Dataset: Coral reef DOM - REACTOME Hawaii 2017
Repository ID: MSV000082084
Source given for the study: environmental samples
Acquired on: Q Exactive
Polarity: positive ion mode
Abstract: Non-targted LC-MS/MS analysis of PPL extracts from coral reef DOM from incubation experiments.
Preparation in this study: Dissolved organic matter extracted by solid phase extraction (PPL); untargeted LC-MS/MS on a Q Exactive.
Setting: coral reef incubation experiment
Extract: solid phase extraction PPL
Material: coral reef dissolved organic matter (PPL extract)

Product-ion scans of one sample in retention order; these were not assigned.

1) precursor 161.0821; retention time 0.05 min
                 mass    Relative intensity
-------------------------------------------
              79.0293                    12
              80.0496                     3
              92.0495                    10
              93.0448                    57
              95.0604                    19
              96.0444                    23
             107.0605                     5
             108.0553                     5
             111.0551                    10
             119.0605                    20
             120.0557                    93
             121.0635                    29
             134.0714                    18
             161.0824                   100

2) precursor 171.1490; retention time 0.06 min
                 mass    Relative intensity
-------------------------------------------
              83.0856                    12
              89.0710                    70
             171.1493                   100

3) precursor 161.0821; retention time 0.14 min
                 mass    Relative intensity
-------------------------------------------
              79.0293                    13
              92.0496                     9
              93.0448                    63
              95.0604                    19
              96.0444                    25
             107.0605                     6
             108.0557                     8
             111.0553                    12
             119.0604                    22
             120.0557                    99
             121.0635                    28
             134.0713                    18
             136.0509                     6
             161.0824                   100

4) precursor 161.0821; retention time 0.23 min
                 mass    Relative intensity
-------------------------------------------
              79.0292                    11
              92.0495                    10
              93.0448                    58
              95.0604                    19
              96.0444                    24
             107.0604                     6
             108.0557                     7
             111.0553                    10
             119.0605                    21
             120.0557                    92
             121.0635                    29
             134.0713                    20
             136.0506                     5
             161.0824                   100

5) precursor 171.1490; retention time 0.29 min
                 mass    Relative intensity
-------------------------------------------
              83.0856                    14
              89.0710                    83
             171.1493                   100

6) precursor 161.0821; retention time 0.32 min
                 mass    Relative intensity
-------------------------------------------
              79.0293                    10
              80.0496                     5
              92.0494                    10
              93.0448                    59
              95.0604                    16
              96.0443                    23
             107.0605                     6
             108.0556                     7
             111.0553                     9
             119.0605                    20
             120.0556                    87
             121.0635                    24
             134.0712                    18
             161.0823                   100

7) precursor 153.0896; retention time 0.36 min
                 mass    Relative intensity
-------------------------------------------
              94.0525                     6
             110.0713                   100
             111.0794                     9
             126.0424                    11
             153.0898                     4

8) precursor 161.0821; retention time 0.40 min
                 mass    Relative intensity
-------------------------------------------
              79.0293                    11
              92.0494                    10
              93.0447                    63
              95.0603                    17
              96.0443                    25
             107.0603                     6
             108.0557                     7
             111.0553                     9
             119.0604                    20
             120.0556                    90
             121.0634                    26
             134.0713                    18
             136.0507                     5
             161.0823                   100

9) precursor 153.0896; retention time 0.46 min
                 mass    Relative intensity
-------------------------------------------
              94.0526                     5
             110.0714                   100
             111.0795                    11
             126.0424                    11
             153.0900                     4

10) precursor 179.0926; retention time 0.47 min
                 mass    Relative intensity
-------------------------------------------
              95.0603                    31
             120.0555                     5
             137.0822                   100
             161.0823                     6
             179.0932                    22

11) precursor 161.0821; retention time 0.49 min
                 mass    Relative intensity
-------------------------------------------
              79.0293                    11
              92.0495                    10
              93.0448                    56
              95.0604                    18
              96.0444                    23
             107.0604                     6
             108.0556                     7
             111.0553                    11
             119.0604                    21
             120.0557                    86
             121.0635                    26
             134.0713                    18
             136.0507                     4
             161.0823                   100

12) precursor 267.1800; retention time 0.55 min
                 mass    Relative intensity
-------------------------------------------
             192.9863                    12
             202.9706                    15
             219.9848                     5
             220.9817                   100
             243.9973                     7

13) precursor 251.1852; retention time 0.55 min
                 mass    Relative intensity
-------------------------------------------
              84.9600                    32
              93.0699                     5
             117.0908                    65
             158.9280                    10
             175.1336                     5
             176.9348                    26
             184.1630                     6
             186.9227                     5
             194.9443                    25
             204.9307                    41
             214.9180                     9
             222.9396                    23
             227.9267                     7
             232.9268                   100

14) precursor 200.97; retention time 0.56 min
                 mass    Relative intensity
-------------------------------------------
              84.9598                    31
             102.9702                     6
             116.9882                     3
             134.9988                    24
             153.0095                    10
             162.9938                    23
             172.9781                    12
             190.9526                     3
             190.9887                   100
             200.9729                    25

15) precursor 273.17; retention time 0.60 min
                 mass    Relative intensity
-------------------------------------------
              90.9767                   100
             204.9571                    12
             273.1669                    30

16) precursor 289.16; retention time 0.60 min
                 mass    Relative intensity
-------------------------------------------
              90.9766                   100
             220.9347                    36
             289.1618                    84

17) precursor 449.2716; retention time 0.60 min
                 mass    Relative intensity
-------------------------------------------
              80.9480                    93
              82.9450                    15
              90.9766                     9
             138.9066                     5
             196.8651                    11
             206.8939                    11
             216.9226                     5
             254.8241                     6
             262.9159                     6
             264.9127                     3
             449.2723                   100

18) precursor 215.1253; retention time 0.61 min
                 mass    Relative intensity
-------------------------------------------
              80.9481                     3
              96.9218                    24
              98.9190                    17
             132.8896                     2
             150.9001                     1
             170.1070                     3
             215.1256                   100

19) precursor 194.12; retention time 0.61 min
                 mass    Relative intensity
-------------------------------------------
              91.0542                     3
             107.0491                     4
             121.0648                    76
             149.0598                   100
             151.0753                     4
             167.0703                    17
             194.1176                    70

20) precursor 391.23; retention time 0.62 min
                 mass    Relative intensity
-------------------------------------------
              80.9481                     7
              96.9217                     8
             149.0235                    86
             167.0336                    10
             391.2304                   100

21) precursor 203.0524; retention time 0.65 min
                 mass    Relative intensity
-------------------------------------------
              80.9480                     2
              82.0137                     9
              82.9449                     5
              84.0445                     5
             100.0243                    49
             118.0350                    12
             120.8783                     4
             129.0180                     6
             171.1100                     6
             179.9510                     4
             179.9812                    43
             185.1128                     5
             197.9919                    38
             203.0526                   100

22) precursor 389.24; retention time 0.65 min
                 mass    Relative intensity
-------------------------------------------
             164.1071                    16
             194.1178                     8
             208.1334                    11
             221.0961                     8
             223.1120                     6
             239.1066                    14
             251.1067                    15
             267.1012                    13
             281.1165                    38
             294.1483                     5
             312.1588                   100
             326.1746                    52
             344.1857                    53
             357.2180                    16

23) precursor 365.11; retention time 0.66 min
                 mass    Relative intensity
-------------------------------------------
             133.0646                     3
             151.0755                     9
             163.0754                    19
             176.1070                    22
             178.1227                    13
             206.1176                     8
             208.1333                    55
             221.1650                   100
             251.1754                    27
             253.1909                    37

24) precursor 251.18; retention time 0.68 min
                 mass    Relative intensity
-------------------------------------------
             135.0804                    10
             163.0753                   100
             164.1070                     3
             176.1070                     4
             181.0859                    14
             192.1018                     3
             206.1176                    25
             206.1531                     5

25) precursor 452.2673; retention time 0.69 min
                 mass    Relative intensity
-------------------------------------------
             251.1067                     6
             253.1221                    20
             294.1486                     9
             296.1641                    16
             326.1749                    83
             328.1902                    15
             339.2072                     9
             371.2332                   100
             416.2903                     5

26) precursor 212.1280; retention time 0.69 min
                 mass    Relative intensity
-------------------------------------------
             105.0699                     4
             121.0648                    14
             133.0648                     9
             135.0440                     9
             137.0598                    15
             149.0598                    45
             151.0754                    22
             163.0753                    10
             167.0340                    10
             167.0704                    57
             180.1019                    20
             181.0858                     4
             194.1177                   100
             212.1281                    20

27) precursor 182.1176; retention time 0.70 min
                 mass    Relative intensity
-------------------------------------------
              91.0542                     5
             119.0491                    48
             137.0597                    17
             164.1070                   100
             182.1176                     4

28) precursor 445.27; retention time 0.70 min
                 mass    Relative intensity
-------------------------------------------
             105.0698                     4
             115.0754                     6
             133.0646                     6
             135.0804                    22
             151.0755                     9
             165.0370                     5
             178.1227                   100
             209.1179                     3
             265.1432                     4
             400.2153                    53

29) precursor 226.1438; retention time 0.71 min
                 mass    Relative intensity
-------------------------------------------
             105.0699                    12
             133.0647                    29
             151.0753                    41
             163.0753                    19
             181.0858                     4
             194.1175                     4
             208.1331                   100
             226.1437                     5

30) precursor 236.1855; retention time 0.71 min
                 mass    Relative intensity
-------------------------------------------
              84.0809                     5
             102.0914                    42
             120.1019                     3
             218.1750                     4
             236.1855                   100
